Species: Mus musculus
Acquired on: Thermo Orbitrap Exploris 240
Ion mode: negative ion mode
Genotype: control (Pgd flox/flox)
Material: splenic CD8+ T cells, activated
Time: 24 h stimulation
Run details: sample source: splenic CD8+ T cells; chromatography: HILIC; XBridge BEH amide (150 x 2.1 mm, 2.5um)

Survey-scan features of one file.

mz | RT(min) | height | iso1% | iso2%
87.009 | 11.35 | 2.0e6 | 3 | 1
143.035 | 11.38 | 8.3e6 | 5 | 1
85.029 | 11.38 | 8.3e5 | - | -
101.024 | 11.40 | 1.6e7 | 4 | -
71.014 | 11.40 | 1.2e7 | 3 | -
119.035 | 11.40 | 8.8e6 | - | -
145.014 | 11.40 | 2.4e6 | 5 | 1
215.033 | 11.42 | 1.1e7 | 7 | 33
114.056 | 11.42 | 3.7e6 | - | -
90.028 | 11.42 | 8.6e5 | - | -
294.120 | 11.49 | 3.8e6 | 11 | 1
89.024 | 11.52 | 2.1e7 | 3 | -
114.056 | 11.54 | 5.3e6 | 4 | -
89.024 | 11.56 | 2.5e7 | - | -
367.104 | 11.56 | 6.4e6 | 13 | -
113.025 | 11.56 | 5.1e6 | - | -
366.108 | 11.56 | 1.6e6 | - | -
115.004 | 11.59 | 2.0e6 | - | -
115.004 | 11.63 | 4.4e6 | 4 | -
114.056 | 11.63 | 4.2e6 | - | -
113.025 | 11.66 | 1.4e6 | - | -
141.017 | 12.10 | 1.1e6 | - | -
117.019 | 12.38 | 5.5e6 | - | -
194.906 | 12.38 | 8.7e5 | - | -
73.030 | 12.47 | 2.8e6 | 3 | -
94.981 | 12.47 | 8.5e5 | - | -
117.019 | 12.49 | 2.7e7 | 4 | 1
130.051 | 12.49 | 1.2e6 | - | -
73.030 | 12.54 | 2.6e6 | - | -
118.051 | 12.59 | 1.3e6 | - | -
88.040 | 12.59 | 1.2e6 | - | -
141.017 | 12.59 | 9.5e5 | - | -
147.030 | 12.59 | 9.5e5 | 4 | -
117.020 | 12.62 | 7.9e6 | - | -
174.041 | 12.62 | 1.4e6 | 6 | 1
118.051 | 12.64 | 2.9e6 | - | -
88.040 | 12.67 | 1.4e6 | 2 | -
118.051 | 12.71 | 3.4e6 | 4 | -
130.051 | 12.74 | 3.9e6 | 6 | -
118.051 | 12.76 | 3.4e6 | 4 | -
103.004 | 12.76 | 8.6e5 | 2 | -
118.051 | 12.84 | 2.6e6 | - | -
194.906 | 12.86 | 7.7e5 | - | -
118.051 | 12.91 | 1.8e6 | - | -
133.014 | 12.93 | 3.2e7 | 6 | 1
382.073 | 12.95 | 8.6e5 | 12 | 7
133.014 | 12.97 | 4.4e7 | 5 | 1
115.004 | 12.97 | 3.3e6 | 4 | 1
141.017 | 12.97 | 1.2e6 | - | -
133.014 | 13.01 | 4.1e7 | 5 | 1
352.995 | 13.01 | 2.7e6 | 10 | 54
146.046 | 13.01 | 1.5e6 | - | -
356.991 | 13.01 | 1.0e6 | 10 | -
89.024 | 13.03 | 4.8e6 | 3 | -
236.988 | 13.03 | 9.2e5 | 4 | 4
145.062 | 13.05 | 1.5e6 | - | -
115.004 | 13.07 | 3.2e6 | - | -
128.035 | 13.07 | 1.9e6 | 4 | -
89.024 | 13.10 | 3.4e6 | - | -
147.049 | 13.10 | 2.1e6 | 1 | 1
315.081 | 13.10 | 1.8e6 | 10 | 1
134.018 | 13.10 | 1.4e6 | - | -
74.025 | 13.12 | 1.2e6 | 2 | -
132.031 | 13.16 | 1.4e6 | - | -
175.036 | 13.16 | 1.1e6 | 5 | 5
131.047 | 13.18 | 1.2e6 | 3 | -
104.035 | 13.20 | 2.8e6 | 2 | -
115.004 | 13.20 | 1.2e6 | - | -
141.017 | 13.20 | 1.1e6 | - | -
132.030 | 13.25 | 8.0e6 | 3 | 1
89.024 | 13.25 | 4.5e6 | - | -
247.971 | 13.30 | 2.8e6 | 6 | 39
321.088 | 13.30 | 1.4e6 | 9 | 3
141.017 | 13.30 | 1.1e6 | - | -
606.075 | 13.30 | 1.0e6 | 18 | 4
96.960 | 13.34 | 3.7e7 | - | -
194.927 | 13.34 | 2.5e7 | - | -
98.956 | 13.34 | 1.6e6 | - | -
96.960 | 13.36 | 3.2e7 | - | -
173.009 | 13.36 | 3.5e6 | 6 | 1
129.019 | 13.36 | 2.3e6 | 5 | -
85.030 | 13.36 | 7.9e5 | 3 | -
316.117 | 13.38 | 1.6e6 | 10 | 1
141.017 | 13.38 | 1.1e6 | - | -
133.014 | 13.43 | 3.2e6 | - | -
132.030 | 13.45 | 4.1e6 | - | -
141.017 | 13.45 | 1.1e6 | - | -
565.048 | 13.45 | 1.1e6 | 17 | 4
291.084 | 13.45 | 1.0e6 | 10 | -
329.031 | 13.45 | 9.5e5 | 10 | -
89.024 | 13.47 | 2.2e6 | - | -
194.906 | 13.47 | 7.7e5 | - | -
78.959 | 13.63 | 1.0e6 | - | -
239.017 | 13.63 | 7.3e5 | 5 | 8
184.986 | 13.66 | 1.2e6 | 3 | -
96.970 | 13.68 | 3.1e7 | - | -
239.077 | 13.68 | 9.1e6 | 9 | 1
179.056 | 13.68 | 9.1e6 | 6 | 1
277.033 | 13.68 | 1.2e6 | 5 | -
173.009 | 13.68 | 1.0e6 | - | -
